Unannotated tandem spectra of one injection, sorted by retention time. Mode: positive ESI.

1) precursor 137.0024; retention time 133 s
m/e	height
76.998	14
77.038	2
77.926	6
77.987	21
78.925	6
78.982	1
86.002	35
86.924	3
86.993	63
87.090	2
87.899	3
88.923	3
88.948	6
89.013	2
95.009	100
95.999	76
96.963	6
97.004	5
99.097	5
102.953	3
104.015	34
107.002	3
111.006	4
116.007	8
117.036	3
120.003	3
125.012	4

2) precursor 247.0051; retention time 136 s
m/e	height
78.997	4
87.902	4
90.903	13
92.899	4
108.915	13
109.979	7
120.011	4
125.000	22
127.989	5
140.995	6
142.979	3
143.012	48
143.984	36
145.012	5
146.058	8
148.095	3
151.971	3
153.894	43
159.007	100
160.013	4
160.077	6
161.993	5
168.060	4
168.916	28
168.991	30
170.973	3
171.904	64
171.981	5
172.907	4
176.064	4
186.928	84
187.002	72
187.900	3
188.927	4
189.915	10
190.087	10

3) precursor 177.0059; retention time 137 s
m/e	height
74.973	4
76.998	7
77.997	6
79.014	4
86.002	41
86.053	3
86.994	12
87.983	7
88.005	3
90.953	3
95.009	100
95.077	4
96.004	62
97.003	10
102.953	4
104.014	89
105.014	17
105.064	3
106.999	5
107.991	7
108.993	7
109.100	3
110.985	3
116.005	34
117.004	36
118.000	8
119.052	4
125.010	11
126.011	10
127.005	5
140.009	3
146.003	8
147.005	7
148.005	4
154.940	3
174.987	3

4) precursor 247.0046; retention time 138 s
m/e	height
90.904	13
99.003	7
104.993	3
108.918	8
109.979	6
123.001	4
124.999	22
126.923	12
136.982	3
140.996	25
143.011	35
143.908	4
143.983	43
144.041	3
144.930	4
145.004	2
146.062	8
152.995	5
153.895	21
153.973	5
155.889	3
159.007	100
161.992	3
166.994	5
168.917	45
168.989	19
169.920	3
169.979	3
171.905	49
173.914	3
186.929	72
187.002	55
189.893	3
189.917	21
204.937	6
218.177	2

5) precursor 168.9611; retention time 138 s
m/e	height
86.958	11
90.944	12
96.993	9
99.005	13
100.003	51
101.001	66
101.994	50
102.982	14
102.999	19
103.997	16
108.020	28
109.015	100
110.008	38
111.007	77
112.002	15
118.018	20
118.967	14
123.980	9
131.010	15
132.968	15
132.988	14
135.930	18
137.010	12
139.015	27
139.989	7
143.014	13
143.978	12
152.968	6
158.962	11
159.008	11

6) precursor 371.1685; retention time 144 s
m/e	height
76.930	2
81.037	5
98.988	4
129.072	4
136.931	7
154.944	22
172.952	4
175.156	4
183.023	4
189.129	3
190.964	10
192.925	4
202.969	2
204.936	5
212.007	2
216.940	3
218.955	5
222.947	3
226.027	3
230.973	2
232.958	4
233.049	3
243.099	2
250.959	3
258.118	4
261.079	4
268.959	3
292.848	2
294.957	16
295.955	3
310.996	5
312.904	3
314.154	9
314.904	3
360.891	3
371.168	100

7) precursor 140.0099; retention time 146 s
m/e	height
78.997	31
80.990	48
90.981	18
97.007	77
99.002	100
108.944	32
109.086	22
109.941	23
110.009	22
115.018	25
118.017	27
122.986	24
124.965	49

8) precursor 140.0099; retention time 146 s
m/e	height
78.994	30
80.991	94
81.015	27
87.998	45
95.028	21
97.000	100
97.985	31
99.002	81
104.964	34
110.009	61
120.024	36
122.950	23
123.976	20
124.963	54
125.003	18
125.953	13

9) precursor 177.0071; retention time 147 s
m/e	height
76.997	3
77.981	6
77.996	7
78.986	3
86.004	42
86.994	23
87.972	3
87.995	23
90.006	3
91.056	10
95.008	100
96.004	28
97.003	14
98.000	3
104.014	51
105.014	27
107.006	4
107.993	9
116.007	40
117.003	11
118.001	12
118.994	13
123.014	3
125.008	8
126.009	13
134.980	3
138.002	6
147.003	7
149.092	3

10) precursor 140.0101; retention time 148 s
m/e	height
86.001	16
86.994	18
88.991	12
95.007	14
97.008	55
99.005	100
110.947	9
122.963	11

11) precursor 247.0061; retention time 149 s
m/e	height
90.904	33
92.902	7
93.985	11
97.007	14
104.013	5
107.053	4
123.000	3
124.090	4
125.001	33
125.974	20
126.929	6
126.984	4
140.996	35
141.998	6
143.013	54
143.985	48
144.014	6
153.894	52
155.891	5
157.012	12
158.968	4
159.008	89
164.996	3
166.997	15
168.919	56
168.994	24
169.928	4
171.905	65
179.008	4
186.928	92
187.003	100
188.005	5
188.981	4
189.915	15
204.917	5
204.967	5

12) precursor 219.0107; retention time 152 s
m/e	height
70.956	4
80.994	2
91.055	3
97.008	5
99.002	9
103.959	2
105.965	3
107.954	4
109.960	4
110.977	3
120.933	3
120.982	5
122.984	5
125.977	3
128.992	2
133.890	2
134.956	7
137.017	3
140.995	30
141.986	2
142.975	3
142.993	3
143.984	54
145.949	2
152.967	2
153.908	2
158.953	6
159.008	100
160.013	3
161.137	3
169.081	2
170.963	2
175.968	2
177.015	3
200.986	4
219.010	16

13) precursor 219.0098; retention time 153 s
m/e	height
75.024	3
80.990	2
91.053	4
97.004	2
99.005	10
108.068	3
110.988	5
122.990	2
125.971	2
133.917	4
134.959	1
140.997	28
141.993	7
143.934	2
143.984	35
145.964	2
146.043	3
146.061	2
152.972	1
158.954	2
159.007	100
159.985	3
160.010	1
161.002	6
161.991	2
162.090	2
163.988	6
164.964	2
168.953	3
172.109	2
186.925	2
196.958	9
201.006	3
204.940	3
219.012	18

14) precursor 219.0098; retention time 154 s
m/e	height
78.994	4
80.998	7
91.054	7
97.006	3
97.994	3
99.006	7
100.942	3
110.986	4
116.001	3
119.030	3
119.930	3
120.932	3
125.972	7
134.956	3
138.952	5
140.998	12
141.989	5
143.961	10
143.984	30
147.067	6
150.949	3
151.922	3
152.969	13
155.028	3
158.972	5
159.008	100
160.007	2
161.995	5
162.087	5
168.959	3
172.950	4
178.947	7
179.012	2
182.030	3
200.999	3
219.009	10

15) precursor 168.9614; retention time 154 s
m/e	height
72.937	33
80.993	45
87.908	14
90.907	13
95.022	20
97.006	34
99.007	34
100.006	78
100.942	39
101.003	100
101.997	31
102.998	30
103.994	74
104.961	37
110.012	23
111.000	28
112.003	35
118.910	15
122.977	21
123.973	20
125.002	77
129.014	38
131.004	25
140.999	30
143.984	35
153.890	33
159.008	58

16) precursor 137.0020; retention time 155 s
m/e	height
76.998	8
77.988	33
78.979	2
80.009	2
85.945	3
86.003	20
86.947	3
86.993	63
87.930	5
87.997	5
95.009	100
95.976	2
95.999	82
96.044	5
99.003	2
101.974	1
102.954	5
104.014	34
104.143	1
106.005	2
107.992	2
116.006	13
120.959	2

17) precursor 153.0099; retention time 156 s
m/e	height
72.938	7
74.931	29
78.995	24
79.023	17
82.008	7
88.955	5
90.945	7
97.007	100
100.999	9
101.014	7
104.996	11
109.999	9
110.024	19
122.969	7
123.009	7
126.923	9
132.014	16
134.920	9
137.924	11
138.954	6
139.002	12
140.975	22
141.017	17
141.984	4
150.963	8

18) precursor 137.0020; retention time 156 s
m/e	height
74.012	3
76.996	4
77.987	33
80.013	3
86.002	36
86.992	41
87.930	4
89.997	2
95.009	100
95.105	3
95.999	72
97.002	14
104.014	24
108.013	4
116.003	5
118.947	1
125.011	4

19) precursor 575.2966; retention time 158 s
m/e	height
154.988	2
160.069	2
161.078	2
176.070	19
176.107	11
177.068	2
185.080	3
186.093	5
187.092	2
189.060	2
189.082	2
197.078	2
204.103	15
205.105	3
211.101	4
213.099	2
226.114	6
227.120	3
229.147	1
233.089	2
239.114	5
241.081	2
253.133	9
254.136	7
256.150	3
261.124	2
310.158	2
408.898	2
418.194	2
420.231	5
461.255	16
462.263	3
518.277	28
519.285	8
520.285	2
575.302	100

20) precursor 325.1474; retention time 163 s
m/e	height
79.020	100
80.020	4
93.071	4
105.070	11
109.065	3
117.069	7
119.083	5
123.084	3
129.071	3
131.085	11
135.082	4
143.085	6
145.067	3
145.100	7
147.085	3
147.120	4
155.083	4
157.101	3
159.007	4
159.118	11
161.100	4
172.086	4
173.137	8
175.113	5
181.086	3
183.116	11
186.930	8
187.003	4
187.112	4
201.130	15
203.112	4
211.112	3
229.122	15
246.930	3
247.133	72
248.133	3

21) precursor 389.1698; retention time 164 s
m/e	height
81.073	11
94.074	9
95.050	10
97.062	9
105.071	9
133.104	9
137.035	9
151.048	14
154.943	22
159.006	12
162.108	15
176.969	9
180.997	10
187.111	15
190.967	20
201.090	17
201.118	8
229.120	30
231.053	22
247.135	52
248.140	15
249.101	8
251.073	9
255.071	10
257.099	11
266.125	12
267.091	21
275.111	100
276.121	22
279.987	9
283.091	10
285.079	11
303.091	61
311.090	16
321.101	94
322.108	22

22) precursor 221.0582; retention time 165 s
m/e	height
71.926	18
91.053	24
95.053	23
105.046	16
115.054	40
116.031	16
118.039	29
122.048	26
122.942	13
128.060	21
129.069	66
133.013	13
133.101	28
134.978	53
142.994	28
143.086	24
144.970	32
145.098	16
145.979	89
148.974	14
151.010	25
152.990	73
154.069	14
157.101	22
159.007	69
160.959	23
161.002	100
173.030	17
173.137	23
176.040	20
177.061	32
189.045	13
191.056	34
197.977	17
200.056	30
213.047	41

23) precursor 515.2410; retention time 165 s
m/e	height
84.957	7
154.987	9
159.102	9
160.086	12
162.091	11
166.979	6
172.995	9
183.154	15
185.103	9
186.911	9
188.965	11
201.129	11
209.015	12
214.985	9
219.140	10
221.014	7
238.909	14
239.101	13
241.014	7
246.919	12
247.133	11
267.784	7
269.116	100
274.968	11
277.074	9
281.048	13
332.856	11
339.039	18
339.217	10
405.209	8
420.880	6
431.002	9
454.913	7
472.880	11
475.178	12
487.167	10

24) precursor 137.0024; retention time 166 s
m/e	height
69.985	4
71.006	4
73.978	2
76.997	3
77.988	16
78.012	4
85.947	7
86.004	35
86.993	89
87.047	4
87.929	7
87.983	4
88.991	3
91.987	5
95.009	100
95.925	2
95.998	61
96.056	3
97.002	20
99.005	5
100.948	4
101.105	3
104.015	24
109.985	4
116.004	14
118.000	3
118.950	3
120.959	5

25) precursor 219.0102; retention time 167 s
m/e	height
79.019	11
88.991	3
90.946	2
92.055	2
97.008	7
97.908	1
99.002	6
103.903	2
107.960	4
114.989	2
119.936	2
122.983	5
125.974	6
134.959	7
140.997	23
142.949	3
143.984	37
145.978	4
147.062	2
151.898	2
152.967	7
154.948	3
157.098	2
158.950	8
158.973	3
159.007	100
160.018	8
161.018	5
161.989	4
162.120	2
168.944	1
170.957	4
181.033	2
196.957	1
201.001	7
219.009	9

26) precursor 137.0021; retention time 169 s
m/e	height
72.938	3
77.989	48
79.020	3
80.993	3
85.902	4
85.944	4
86.003	29
86.047	6
86.992	65
87.042	3
87.929	2
87.991	6
89.917	4
90.894	3
94.980	4
95.009	100
95.974	3
95.998	75
97.000	10
100.873	2
100.991	5
104.015	43
105.012	4
115.977	1
116.001	7
116.965	2
116.994	3
120.965	3
121.953	3
125.009	10
126.000	5

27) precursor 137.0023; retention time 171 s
m/e	height
77.988	21
86.004	37
86.043	5
86.993	90
87.926	4
87.975	5
87.994	25
89.111	2
94.035	6
95.010	100
95.095	6
95.998	86
97.003	24
99.006	4
102.007	5
102.954	6
103.926	4
104.013	35
107.007	6
107.992	5
108.013	12
116.004	11
117.998	4
120.963	9
125.011	14
126.012	1

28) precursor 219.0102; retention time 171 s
m/e	height
97.006	3
98.997	2
105.070	3
107.962	3
108.993	3
116.986	2
117.945	3
120.989	3
122.990	11
125.972	9
134.957	7
135.028	3
138.994	2
140.996	17
141.984	3
143.937	3
143.982	31
150.954	6
151.008	2
152.951	2
153.924	3
158.951	6
158.968	6
159.008	100
160.016	2
161.002	6
161.993	4
165.065	2
168.950	4
168.988	2
173.998	3
174.081	4
174.984	3
178.949	2
194.991	5
219.014	15

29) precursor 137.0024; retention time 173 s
m/e	height
73.981	3
74.014	9
74.974	4
76.997	8
77.989	11
79.021	3
86.004	42
86.944	4
86.992	78
87.014	4
95.009	100
95.115	7
95.999	75
97.003	26
97.994	5
99.007	3
102.955	3
104.014	48
107.010	8
116.006	33
118.000	4
118.942	2
125.009	5

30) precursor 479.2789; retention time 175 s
m/e	height
95.048	88
105.078	14
107.085	16
119.086	17
133.106	18
135.078	15
137.098	13
139.075	9
144.090	16
145.100	16
147.120	9
151.114	10
159.085	14
159.116	12
161.093	17
165.093	11
173.096	14
177.130	23
187.129	10
191.107	46
203.108	16
213.120	12
225.170	11
227.148	11
237.129	9
250.133	9
257.155	8
295.175	9
297.194	26
305.185	9
315.196	25
339.228	12
340.901	11
461.280	19
462.282	10
479.278	100

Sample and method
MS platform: Maxis II HD Bruker q-TOF
Run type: standard
Dataset: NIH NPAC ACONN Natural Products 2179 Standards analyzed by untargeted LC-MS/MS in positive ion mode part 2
